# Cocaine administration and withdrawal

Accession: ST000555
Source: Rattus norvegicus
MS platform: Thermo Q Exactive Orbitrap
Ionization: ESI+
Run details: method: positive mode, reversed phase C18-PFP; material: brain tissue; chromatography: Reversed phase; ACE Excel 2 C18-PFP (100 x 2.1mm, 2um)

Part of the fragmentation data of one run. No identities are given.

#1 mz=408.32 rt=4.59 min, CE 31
mz: 362.28; 306.24; 173.08; 363.30; 288.20; 316.21; 345.28; 253.12; 334.14; 307.28; 289.23; 390.22; 271.21; 317.23
Height: 100; 43; 27; 19; 17; 15; 9; 8; 8; 8; 6; 3; 3; 3

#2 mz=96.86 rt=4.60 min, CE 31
mz: 69.17; 55.12; 79.17; 97.25
Height: 100; 90; 31; 6

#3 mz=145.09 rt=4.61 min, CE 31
mz: 85.10; 127.04; 86.15; 99.07; 103.17
Height: 100; 56; 6; 5; 5

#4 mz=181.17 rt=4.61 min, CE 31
mz: 134.11; 133.16; 135.11; 148.99; 163.08; 132.33; 162.02; 160.98
Height: 100; 62; 28; 24; 5; 5; 4; 2

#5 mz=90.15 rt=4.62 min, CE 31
mz: 72.06; 62.15; 61.41; 73.15
Height: 100; 28; 18; 6

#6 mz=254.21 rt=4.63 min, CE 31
mz: 237.12
Height: 100

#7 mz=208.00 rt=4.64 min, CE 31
mz: 189.11; 179.15; 191.02; 190.12; 175.05; 176.09; 180.16; 181.23; 153.16; 161.12; 151.12; 162.05; 177.08; 138.22
Height: 100; 75; 73; 71; 59; 48; 37; 33; 32; 30; 29; 25; 23; 23

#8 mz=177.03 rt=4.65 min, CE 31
mz: 149.03; 145.00; 143.99
Height: 100; 17; 4

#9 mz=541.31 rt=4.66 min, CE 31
mz: 361.62; 328.73; 373.00; 383.67; 317.62; 344.07; 314.75; 349.95; 339.89; 329.54; 394.76; 285.65; 398.46; 265.21
Height: 100; 97; 89; 88; 77; 74; 72; 67; 65; 64; 63; 60; 59; 57

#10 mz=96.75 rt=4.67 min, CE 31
mz: 69.13; 55.19; 79.10; 68.12; 67.22; 77.99
Height: 100; 61; 21; 14; 9; 3

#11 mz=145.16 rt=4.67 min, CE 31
mz: 85.13; 127.04; 86.16; 103.14; 99.15
Height: 100; 55; 7; 5; 4

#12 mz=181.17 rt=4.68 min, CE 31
mz: 134.14; 133.18; 135.12; 148.99; 163.15; 132.30; 161.97; 160.89; 136.09
Height: 100; 63; 26; 17; 7; 5; 3; 3; 2

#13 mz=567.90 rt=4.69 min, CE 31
mz: 339.70; 372.44; 354.85; 361.60; 398.48; 344.04; 329.29; 306.74; 328.45; 295.67; 317.60; 407.43; 427.82; 300.11
Height: 100; 97; 75; 73; 69; 61; 56; 50; 50; 50; 48; 46; 46; 45

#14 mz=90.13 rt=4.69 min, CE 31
mz: 72.16; 62.07; 61.29; 73.19; 60.12
Height: 100; 27; 14; 3; 3

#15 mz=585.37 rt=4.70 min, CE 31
mz: 328.57; 350.69; 361.59; 383.39; 372.37; 339.65; 560.86; 407.13; 317.64; 306.63; 354.80; 221.11; 314.74; 345.84
Height: 100; 96; 86; 73; 70; 68; 66; 61; 60; 59; 56; 56; 52; 52

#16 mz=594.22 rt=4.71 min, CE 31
mz: 350.75; 372.27; 328.59; 383.68; 344.03; 314.76; 339.73; 300.16; 354.87; 578.61; 317.76; 349.90; 416.29; 295.69
Height: 100; 99; 93; 90; 89; 85; 84; 71; 68; 67; 65; 62; 62; 60

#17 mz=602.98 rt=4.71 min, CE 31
mz: 372.52; 344.13; 328.53; 339.79; 317.82; 590.71; 221.12; 361.65; 398.60; 300.16; 285.58; 407.45; 320.77; 354.60
Height: 100; 95; 94; 94; 93; 84; 81; 76; 75; 67; 65; 65; 63; 63

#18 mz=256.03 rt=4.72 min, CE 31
mz: 239.26
Height: 100

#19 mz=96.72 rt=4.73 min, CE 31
mz: 69.07; 55.26; 79.13; 81.05; 67.99; 57.12; 67.10
Height: 100; 80; 23; 15; 15; 12; 10

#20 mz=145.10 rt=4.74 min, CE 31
mz: 85.13; 127.05; 86.17; 99.10; 103.20
Height: 100; 57; 7; 5; 5

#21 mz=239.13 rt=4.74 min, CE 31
mz: 147.13; 175.14; 221.07; 133.14; 176.19; 148.15; 188.14; 222.22; 179.16; 134.14; 207.04; 206.05; 163.15; 135.21
Height: 100; 98; 25; 24; 15; 11; 5; 4; 3; 3; 2; 2; 2; 2

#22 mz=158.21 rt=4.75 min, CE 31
mz: 102.08; 116.11; 103.20; 57.11; 158.25
Height: 100; 5; 5; 3; 3

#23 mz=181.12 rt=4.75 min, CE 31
mz: 134.14; 133.16; 135.12; 148.97; 163.07; 162.03; 132.07; 161.06
Height: 100; 68; 22; 18; 5; 5; 4; 2

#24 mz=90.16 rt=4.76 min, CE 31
mz: 72.06; 61.98; 73.20; 60.75; 57.08; 58.07
Height: 100; 46; 5; 4; 3; 3

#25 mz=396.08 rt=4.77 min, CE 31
mz: 153.05; 351.05; 350.02; 377.20; 264.97; 379.22; 363.20; 378.24; 212.09; 349.14; 365.17; 367.04; 352.33; 264.34
Height: 100; 45; 44; 42; 41; 38; 36; 35; 27; 22; 21; 20; 16; 16

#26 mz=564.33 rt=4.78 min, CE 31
mz: 372.32; 547.34; 545.25; 383.49; 361.57; 430.34; 320.56; 350.35; 398.50; 317.55; 380.81; 329.45; 550.99; 451.18
Height: 100; 82; 82; 75; 70; 69; 69; 65; 65; 64; 60; 58; 55; 55

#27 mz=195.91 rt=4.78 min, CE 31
mz: 164.01; 163.17; 139.07; 151.06; 178.05; 177.09; 154.10; 149.08; 137.13; 179.05; 150.11; 167.12; 153.15; 168.16
Height: 100; 23; 21; 19; 17; 17; 15; 8; 8; 6; 5; 5; 5; 4

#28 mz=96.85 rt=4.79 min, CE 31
mz: 69.22; 55.25; 79.14; 68.13; 97.07; 67.11
Height: 100; 40; 40; 9; 9; 5

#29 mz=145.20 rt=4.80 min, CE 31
mz: 85.12; 127.03; 86.16; 99.12; 103.16; 101.02
Height: 100; 55; 7; 5; 4; 2

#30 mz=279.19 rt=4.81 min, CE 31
mz: 201.06; 202.06; 279.11; 219.09; 221.22
Height: 100; 10; 9; 3; 2

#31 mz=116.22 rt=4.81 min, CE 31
mz: 70.10; 84.09
Height: 100; 9

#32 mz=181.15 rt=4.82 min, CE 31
mz: 134.14; 133.14; 135.12; 149.04; 163.15; 132.31; 162.05
Height: 100; 60; 24; 22; 6; 4; 4

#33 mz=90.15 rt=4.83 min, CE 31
mz: 72.04; 62.15; 61.35; 73.04; 58.16; 59.10
Height: 100; 26; 18; 6; 4; 2

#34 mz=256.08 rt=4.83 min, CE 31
mz: 239.15; 127.07; 238.52; 183.02; 223.01; 237.14; 221.16; 209.12; 123.09; 224.10; 212.96; 195.18
Height: 100; 27; 27; 18; 11; 11; 4; 3; 3; 2; 2; 2

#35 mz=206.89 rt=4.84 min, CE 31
mz: 179.15; 189.11; 147.09; 174.00; 161.12; 149.13; 151.10; 188.32; 171.25; 174.97; 165.17; 107.16; 123.18; 133.20
Height: 100; 85; 33; 29; 24; 24; 15; 14; 10; 8; 7; 6; 5; 5

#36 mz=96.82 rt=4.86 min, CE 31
mz: 55.18; 69.09; 79.15; 67.16; 97.20; 57.27
Height: 100; 76; 9; 6; 4; 3

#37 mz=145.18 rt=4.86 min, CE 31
mz: 85.13; 127.03; 86.13; 103.18; 99.09
Height: 100; 56; 7; 5; 5

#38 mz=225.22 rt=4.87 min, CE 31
mz: 100.10; 143.09; 207.11; 197.09; 133.17; 83.18; 101.25; 210.22; 164.98; 180.87
Height: 100; 6; 5; 4; 3; 3; 3; 2; 2; 2

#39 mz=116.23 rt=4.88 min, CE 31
mz: 70.08; 84.16
Height: 100; 7

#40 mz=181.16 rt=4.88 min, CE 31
mz: 134.16; 133.17; 135.11; 148.98; 163.06; 132.31; 162.06; 161.08; 136.19
Height: 100; 60; 26; 15; 5; 5; 5; 3; 2

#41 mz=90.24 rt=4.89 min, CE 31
mz: 72.07; 62.14; 61.48; 73.06; 58.11; 58.95
Height: 100; 28; 23; 9; 2; 2

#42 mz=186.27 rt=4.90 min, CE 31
mz: 110.14; 167.09; 71.10; 57.09; 168.19; 85.17; 169.07; 111.15; 153.15; 139.11; 140.06; 154.02; 126.15; 157.11
Height: 100; 65; 61; 42; 41; 37; 37; 14; 13; 13; 12; 12; 10; 9

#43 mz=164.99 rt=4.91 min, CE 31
mz: 133.07; 132.01; 133.99
Height: 100; 9; 4

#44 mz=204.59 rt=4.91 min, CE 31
mz: 186.07; 187.05; 160.99; 60.19; 172.05; 179.05; 177.07; 173.08; 169.09; 160.09; 159.08; 158.15; 145.20; 154.22
Height: 100; 66; 60; 28; 18; 12; 11; 10; 9; 8; 8; 7; 7; 6

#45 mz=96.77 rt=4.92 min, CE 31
mz: 55.12; 69.20; 78.92; 96.96
Height: 100; 96; 26; 7

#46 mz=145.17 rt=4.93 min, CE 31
mz: 85.10; 127.07; 86.13; 103.18; 99.12
Height: 100; 57; 6; 6; 5

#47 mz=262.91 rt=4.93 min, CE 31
mz: 229.95; 231.03; 247.82; 245.11; 244.08; 248.85; 217.08; 198.16; 263.24; 235.20; 216.10; 234.17; 219.19; 178.16
Height: 100; 40; 32; 22; 18; 10; 9; 5; 5; 5; 5; 4; 4; 3

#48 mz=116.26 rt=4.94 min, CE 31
mz: 70.11; 84.06; 71.09
Height: 100; 6; 2

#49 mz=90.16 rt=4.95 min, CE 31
mz: 72.04; 62.00; 61.11; 73.19; 58.12
Height: 100; 32; 11; 6; 2

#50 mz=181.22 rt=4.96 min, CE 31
mz: 134.13; 133.13; 135.10; 148.98; 163.09; 162.04; 132.14; 136.13; 160.88; 164.16
Height: 100; 57; 29; 10; 6; 5; 4; 3; 3; 2

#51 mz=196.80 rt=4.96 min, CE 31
mz: 179.11; 154.13; 178.01; 163.94; 137.18; 151.15; 168.11; 165.06; 169.18; 150.16; 153.16; 155.20; 161.15; 138.17
Height: 100; 48; 46; 45; 30; 20; 19; 18; 17; 16; 14; 9; 8; 7

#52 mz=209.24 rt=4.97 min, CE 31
mz: 194.16; 209.17; 195.20; 167.13
Height: 100; 58; 11; 2

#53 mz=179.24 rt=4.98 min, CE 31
mz: 109.08; 95.10; 123.10; 161.13; 119.11; 121.13; 133.08; 81.12; 135.12; 105.18; 137.19; 83.17; 69.12; 110.12
Height: 100; 65; 39; 35; 33; 26; 23; 22; 19; 18; 16; 12; 9; 7

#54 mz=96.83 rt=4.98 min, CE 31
mz: 69.18; 55.19; 67.02; 79.09; 82.14; 68.33
Height: 100; 55; 14; 11; 4; 3

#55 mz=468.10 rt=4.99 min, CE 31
mz: 451.10; 450.40; 449.23; 393.28; 383.27; 458.62; 435.15; 421.21; 439.23; 407.23; 405.11; 392.31; 411.22; 441.10
Height: 100; 24; 22; 21; 21; 16; 11; 6; 6; 6; 6; 6; 6; 5

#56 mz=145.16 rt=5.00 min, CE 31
mz: 85.11; 127.04; 86.09; 99.15; 103.17
Height: 100; 60; 7; 6; 5

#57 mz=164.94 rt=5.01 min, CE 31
mz: 133.12; 132.08
Height: 100; 7

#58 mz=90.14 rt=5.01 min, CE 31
mz: 72.04; 62.08; 61.15; 73.13; 90.09
Height: 100; 35; 12; 5; 4

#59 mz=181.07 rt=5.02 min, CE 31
mz: 134.15; 133.15; 135.12; 163.06; 132.27; 162.06; 149.08; 161.01
Height: 100; 68; 20; 6; 6; 6; 5; 2

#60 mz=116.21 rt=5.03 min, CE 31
mz: 70.11; 84.07
Height: 100; 5

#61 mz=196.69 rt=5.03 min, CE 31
mz: 179.18; 164.05; 154.04; 178.08; 137.14; 151.12; 167.05; 155.11; 168.14; 123.17; 169.12; 150.01; 141.14; 165.11
Height: 100; 57; 47; 45; 44; 42; 15; 13; 12; 12; 11; 10; 8; 8

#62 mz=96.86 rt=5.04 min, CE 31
mz: 69.21; 55.04; 79.25; 57.17
Height: 100; 36; 17; 3

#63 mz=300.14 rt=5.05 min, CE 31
mz: 283.04; 281.19; 267.10
Height: 100; 6; 3

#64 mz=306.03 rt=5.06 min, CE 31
mz: 287.14; 271.19; 289.15; 273.07; 288.34; 259.14; 277.16; 275.08; 249.11; 261.03; 245.12; 290.61; 260.15; 230.99
Height: 100; 90; 60; 57; 56; 37; 30; 18; 16; 15; 14; 13; 13; 13

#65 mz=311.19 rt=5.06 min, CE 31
mz: 167.21; 293.20; 279.07; 292.30; 278.03; 294.23; 266.61; 264.94; 237.30; 267.79; 281.13; 280.06; 275.31; 218.95
Height: 100; 63; 47; 35; 26; 26; 17; 16; 15; 14; 12; 12; 12; 11

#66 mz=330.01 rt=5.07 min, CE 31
mz: 295.17; 312.44; 311.09; 297.05; 283.09; 313.20
Height: 100; 4; 3; 2; 2; 2

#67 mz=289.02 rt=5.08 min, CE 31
mz: 270.25; 271.22; 118.22; 257.02; 144.16; 145.13; 243.20; 256.16; 261.20; 242.06; 246.19; 245.15; 275.03; 100.14
Height: 100; 34; 12; 10; 9; 9; 6; 4; 4; 3; 2; 2; 2; 2

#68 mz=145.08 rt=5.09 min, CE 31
mz: 73.07; 85.12; 127.02; 99.12; 86.18; 103.13; 98.15; 55.21
Height: 100; 84; 68; 10; 5; 4; 3; 2

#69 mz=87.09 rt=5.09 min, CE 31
mz: 55.09; 69.18; 57.13; 87.12
Height: 100; 59; 11; 3

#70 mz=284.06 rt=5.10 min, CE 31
mz: 267.11; 265.12; 251.11
Height: 100; 5; 2

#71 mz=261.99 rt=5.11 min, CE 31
mz: 243.20; 229.07; 230.00; 233.12; 262.26; 244.19; 219.09; 245.13; 215.18; 217.06; 205.16; 231.12; 191.15; 203.24
Height: 100; 68; 65; 60; 44; 37; 37; 33; 32; 27; 26; 21; 19; 18

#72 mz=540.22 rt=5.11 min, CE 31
mz: 523.22; 521.17; 509.30; 522.01; 503.45; 507.27; 493.02; 477.04; 495.15; 508.16; 497.53; 297.18; 525.79; 529.96
Height: 100; 24; 23; 20; 18; 18; 13; 12; 12; 11; 11; 10; 8; 8

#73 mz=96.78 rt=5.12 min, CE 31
mz: 69.06; 55.16; 79.22
Height: 100; 73; 6

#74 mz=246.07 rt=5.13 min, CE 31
mz: 229.15; 228.31; 227.07; 199.09; 156.19; 213.05; 215.13; 200.11; 201.05; 203.08; 217.12; 219.15; 218.15; 202.25
Height: 100; 92; 74; 21; 21; 20; 19; 16; 14; 13; 10; 10; 9; 9

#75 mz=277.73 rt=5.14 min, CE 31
mz: 259.16; 219.08; 201.14; 241.19; 235.16; 260.13; 245.06; 230.97; 221.13; 234.48; 249.06; 242.23; 217.18; 220.10
Height: 100; 64; 63; 50; 41; 33; 27; 16; 13; 12; 9; 9; 8; 8

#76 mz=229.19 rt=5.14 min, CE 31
mz: 155.10; 154.18; 172.97; 109.20
Height: 100; 16; 10; 4

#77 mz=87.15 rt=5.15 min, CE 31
mz: 55.15; 69.10; 57.10
Height: 100; 66; 13

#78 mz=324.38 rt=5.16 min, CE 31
mz: 306.30; 100.11; 305.34; 287.29; 288.31; 221.21; 307.35; 113.17; 280.26; 286.34; 244.28; 262.26; 239.22; 235.32
Height: 100; 32; 31; 20; 19; 11; 11; 10; 9; 8; 7; 7; 6; 6

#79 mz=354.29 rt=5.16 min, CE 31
mz: 174.93; 103.09; 336.73; 174.15; 336.08
Height: 100; 74; 25; 12; 9

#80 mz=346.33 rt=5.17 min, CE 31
mz: 329.20; 328.25; 327.20; 313.97; 297.05; 313.02; 315.14; 242.25; 241.25; 311.23; 299.13; 301.21; 346.50; 303.13
Height: 100; 57; 35; 34; 33; 31; 22; 22; 22; 13; 13; 12; 11; 11

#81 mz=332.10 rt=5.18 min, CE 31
mz: 297.12; 313.17; 314.31; 315.17; 299.13; 191.02
Height: 100; 4; 4; 4; 4; 3

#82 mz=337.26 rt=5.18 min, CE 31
mz: 319.21; 263.34; 305.13; 196.97; 318.54; 264.33; 304.17; 337.09; 306.79; 292.91; 320.27; 247.75; 235.31; 301.26
Height: 100; 85; 57; 46; 32; 32; 28; 24; 21; 17; 16; 15; 14; 14

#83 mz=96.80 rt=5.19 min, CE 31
mz: 55.09; 69.26; 79.07
Height: 100; 80; 41

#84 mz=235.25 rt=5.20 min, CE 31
mz: 179.10; 180.13; 123.10
Height: 100; 8; 3

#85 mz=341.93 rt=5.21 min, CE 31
mz: 323.16; 309.14; 324.33; 325.13; 281.17; 310.21; 295.10; 282.16; 311.07; 313.16; 297.15; 267.18; 285.19; 315.17
Height: 100; 94; 88; 71; 43; 40; 38; 33; 28; 25; 24; 22; 18; 18

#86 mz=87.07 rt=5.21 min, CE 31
mz: 55.09; 69.15; 57.17
Height: 100; 66; 12

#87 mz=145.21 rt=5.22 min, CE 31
mz: 85.10; 127.04; 86.09; 103.19; 99.09
Height: 100; 52; 6; 5; 4

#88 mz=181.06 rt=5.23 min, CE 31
mz: 134.14; 133.19; 135.11; 116.07; 163.15; 132.27; 162.08; 149.16; 161.07
Height: 100; 62; 20; 13; 8; 6; 5; 4; 2

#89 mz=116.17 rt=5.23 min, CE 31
mz: 70.11; 84.19
Height: 100; 3

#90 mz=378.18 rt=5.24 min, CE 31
mz: 360.90; 288.92; 145.01; 216.71; 215.87
Height: 100; 34; 26; 14; 3

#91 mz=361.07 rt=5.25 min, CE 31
mz: 361.24; 316.97; 315.23; 343.26; 333.12; 353.17; 329.01; 344.66; 342.21; 328.00; 318.05; 299.94; 329.93; 268.52
Height: 100; 59; 56; 41; 39; 39; 37; 34; 27; 25; 23; 23; 22; 21
